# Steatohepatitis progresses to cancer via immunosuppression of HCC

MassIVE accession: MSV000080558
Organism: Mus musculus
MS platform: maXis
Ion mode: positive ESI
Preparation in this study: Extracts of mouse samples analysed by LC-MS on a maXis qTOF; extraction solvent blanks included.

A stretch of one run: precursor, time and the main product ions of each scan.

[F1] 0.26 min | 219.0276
|peak_mz|RA (%)|
|---:|---:|
|219.027|100|
|149.992|16|
|150.018|12|
|204.124|11|
|186.115|10|
|130.086|8|
|150.991|7|
|129.142|6|
|147.109|6|
|121.007|6|
|152.000|6|
|155.087|6|
|90.974|6|
|144.095|6|

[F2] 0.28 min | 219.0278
|peak_mz|RA (%)|
|---:|---:|
|219.029|100|
|104.107|19|
|149.993|7|
|134.024|3|
|90.975|3|
|192.092|3|
|201.132|3|
|203.048|2|
|151.000|2|
|217.085|2|
|177.052|2|
|159.054|2|
|150.929|2|
|147.114|1|

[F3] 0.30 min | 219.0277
|peak_mz|RA (%)|
|---:|---:|
|219.027|100|
|104.109|7|
|149.995|5|
|148.064|5|
|177.064|5|
|203.066|4|
|142.944|3|
|176.037|3|
|131.019|3|
|202.122|3|
|203.040|3|
|174.018|3|
|116.987|2|
|130.088|2|

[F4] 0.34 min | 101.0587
|peak_mz|RA (%)|
|---:|---:|
|101.058|100|
|82.065|6|
|83.049|6|
|84.042|5|
|85.065|5|

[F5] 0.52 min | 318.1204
|peak_mz|RA (%)|
|---:|---:|
|137.045|100|
|182.081|49|
|136.076|22|
|165.055|16|
|183.085|8|
|132.101|7|
|138.048|6|
|119.049|6|
|123.044|4|

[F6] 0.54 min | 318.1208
|peak_mz|RA (%)|
|---:|---:|
|137.046|100|
|182.082|55|
|165.055|23|
|132.102|17|
|136.075|16|
|183.084|10|
|316.140|6|
|138.049|6|
|147.113|4|
|86.094|4|

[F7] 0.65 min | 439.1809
|peak_mz|RA (%)|
|---:|---:|
|231.085|100|
|132.101|48|
|86.095|20|
|233.150|16|
|232.086|5|
|229.071|4|

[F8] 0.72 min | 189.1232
|peak_mz|RA (%)|
|---:|---:|
|86.095|100|
|189.126|63|
|144.102|17|
|130.084|9|
|142.121|8|
|175.120|7|
|84.079|7|
|172.102|6|
|172.062|5|
|128.072|5|
|159.970|5|
|147.116|4|
|158.090|4|
|129.103|4|

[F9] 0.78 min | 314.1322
|peak_mz|RA (%)|
|---:|---:|
|184.074|100|
|296.116|97|
|314.134|89|
|104.105|44|
|312.298|22|
|250.107|21|
|312.106|21|
|129.100|19|
|185.130|19|
|278.106|16|
|116.068|16|
|299.175|14|
|123.039|14|
|125.001|14|

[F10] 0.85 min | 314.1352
|peak_mz|RA (%)|
|---:|---:|
|314.136|100|
|184.073|70|
|296.118|40|
|104.105|28|
|133.060|16|
|312.300|15|
|129.100|14|
|84.079|14|
|278.106|13|
|124.997|10|
|279.107|9|
|157.135|9|
|285.277|9|
|86.095|9|

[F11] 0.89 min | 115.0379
|peak_mz|RA (%)|
|---:|---:|
|115.038|100|
|87.043|35|
|113.033|5|

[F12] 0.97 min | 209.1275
|peak_mz|RA (%)|
|---:|---:|
|200.123|100|
|209.129|49|
|175.119|30|
|84.043|28|
|86.093|19|
|197.126|17|
|114.063|10|
|158.091|9|
|199.874|8|
|143.117|7|
|138.062|6|
|136.077|6|
|110.075|5|
|129.105|5|

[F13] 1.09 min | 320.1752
|peak_mz|RA (%)|
|---:|---:|
|320.175|100|
|261.125|73|
|318.171|18|
|185.131|15|
|86.095|13|
|116.070|12|
|203.104|12|
|233.124|12|
|84.041|12|
|136.061|11|
|205.082|10|
|127.084|10|
|216.144|10|
|130.090|10|

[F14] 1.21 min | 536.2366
|peak_mz|RA (%)|
|---:|---:|
|166.087|100|
|120.080|38|
|167.089|11|
|369.111|8|
|387.125|4|

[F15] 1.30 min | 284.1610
|peak_mz|RA (%)|
|---:|---:|
|213.124|100|
|284.161|92|
|169.098|69|
|257.244|36|
|166.082|23|
|247.244|21|
|238.110|21|
|121.084|20|
|116.069|19|
|135.115|19|
|169.018|17|
|214.129|17|
|197.086|16|
|204.083|16|

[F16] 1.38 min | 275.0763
|peak_mz|RA (%)|
|---:|---:|
|159.026|100|
|173.129|71|
|275.079|61|
|201.121|50|
|112.079|46|
|260.145|31|
|86.094|29|
|175.117|23|
|257.112|23|
|265.152|20|
|166.089|19|
|175.091|19|
|273.145|19|
|242.142|18|

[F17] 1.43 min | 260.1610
|peak_mz|RA (%)|
|---:|---:|
|260.164|100|
|243.134|90|
|242.151|60|
|197.129|46|
|86.095|38|
|84.079|21|
|132.102|19|
|157.133|19|
|84.043|19|
|242.113|16|
|214.156|14|
|147.083|13|
|243.103|12|
|160.084|12|

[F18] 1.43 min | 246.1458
|peak_mz|RA (%)|
|---:|---:|
|143.117|100|
|229.117|96|
|171.114|83|
|86.095|77|
|187.105|57|
|166.085|50|
|84.079|46|
|129.102|39|
|201.124|39|
|118.086|36|
|141.100|34|
|184.097|32|
|200.138|30|
|110.068|29|

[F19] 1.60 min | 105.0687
|peak_mz|RA (%)|
|---:|---:|
|105.068|100|
|103.053|3|
|79.052|2|
|95.048|1|
|103.039|1|

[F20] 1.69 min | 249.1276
|peak_mz|RA (%)|
|---:|---:|
|249.124|100|
|84.079|69|
|136.061|45|
|204.089|44|
|150.061|35|
|129.102|31|
|126.054|26|
|86.095|21|
|130.086|20|
|138.055|19|
|235.149|19|
|175.120|18|
|203.091|16|
|231.149|14|

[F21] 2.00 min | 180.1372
|peak_mz|RA (%)|
|---:|---:|
|180.138|100|
|86.095|74|
|84.078|51|
|129.101|46|
|130.104|7|
|164.079|5|
|131.066|5|
|118.088|5|
|161.076|5|
|132.143|4|
|158.101|4|
|116.068|4|
|121.098|4|
|128.978|4|

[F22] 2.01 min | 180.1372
|peak_mz|RA (%)|
|---:|---:|
|180.135|100|
|84.079|75|
|129.101|37|
|86.094|30|
|147.112|11|
|132.102|9|
|85.080|6|
|101.106|6|
|116.985|6|
|130.086|5|
|157.102|4|
|149.108|4|
|119.056|4|
|151.044|4|

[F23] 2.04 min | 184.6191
|peak_mz|RA (%)|
|---:|---:|
|110.070|100|
|86.094|26|
|166.059|14|
|132.099|12|
|166.086|10|
|156.077|10|
|183.115|10|
|165.107|9|
|176.094|8|
|166.108|8|
|152.104|8|
|151.034|7|
|159.028|7|
|129.073|6|

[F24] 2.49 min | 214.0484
|peak_mz|RA (%)|
|---:|---:|
|214.050|100|
|191.130|11|
|86.093|8|
|170.083|8|
|192.067|8|
|192.129|6|
|168.145|6|
|169.033|6|
|184.086|5|
|131.073|5|
|166.133|5|
|163.027|5|
|190.131|5|
|100.038|5|

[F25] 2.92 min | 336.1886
|peak_mz|RA (%)|
|---:|---:|
|204.124|100|
|136.061|62|
|86.094|55|
|120.079|50|
|143.118|45|
|148.060|35|
|317.152|33|
|205.100|32|
|171.113|29|
|334.182|27|
|166.084|16|
|128.071|15|
|307.159|15|
|328.663|13|

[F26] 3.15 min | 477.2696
|peak_mz|RA (%)|
|---:|---:|
|120.080|100|
|263.138|97|
|477.264|75|
|86.094|73|
|327.091|60|
|129.101|58|
|187.145|58|
|136.075|57|
|475.175|34|
|475.247|32|
|110.070|31|
|357.099|31|
|474.244|30|
|215.147|29|

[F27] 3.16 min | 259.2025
|peak_mz|RA (%)|
|---:|---:|
|259.205|100|
|160.133|95|
|86.094|57|
|146.117|37|
|161.135|13|
|185.163|13|
|160.102|11|
|213.156|9|
|241.133|9|
|249.105|7|
|83.060|7|
|185.146|7|
|225.129|7|
|181.081|7|

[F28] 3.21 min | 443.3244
|peak_mz|RA (%)|
|---:|---:|
|231.173|100|
|277.120|83|
|120.080|73|
|213.161|72|
|86.096|65|
|443.329|63|
|185.164|56|
|441.216|55|
|441.311|49|
|312.227|35|
|136.076|28|
|171.146|28|
|166.089|27|
|351.234|21|

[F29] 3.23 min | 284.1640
|peak_mz|RA (%)|
|---:|---:|
|284.167|100|
|184.115|40|
|168.081|20|
|133.063|18|
|264.170|16|
|123.121|13|
|142.128|13|
|257.243|13|
|147.116|12|
|186.151|12|
|161.132|11|
|182.102|10|
|209.076|10|
|240.052|10|

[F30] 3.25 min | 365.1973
|peak_mz|RA (%)|
|---:|---:|
|365.195|100|
|301.182|60|
|363.204|38|
|183.117|33|
|120.081|32|
|86.094|32|
|136.114|29|
|201.122|29|
|348.174|29|
|261.162|28|
|84.080|28|
|319.191|28|
|283.167|27|
|116.072|25|
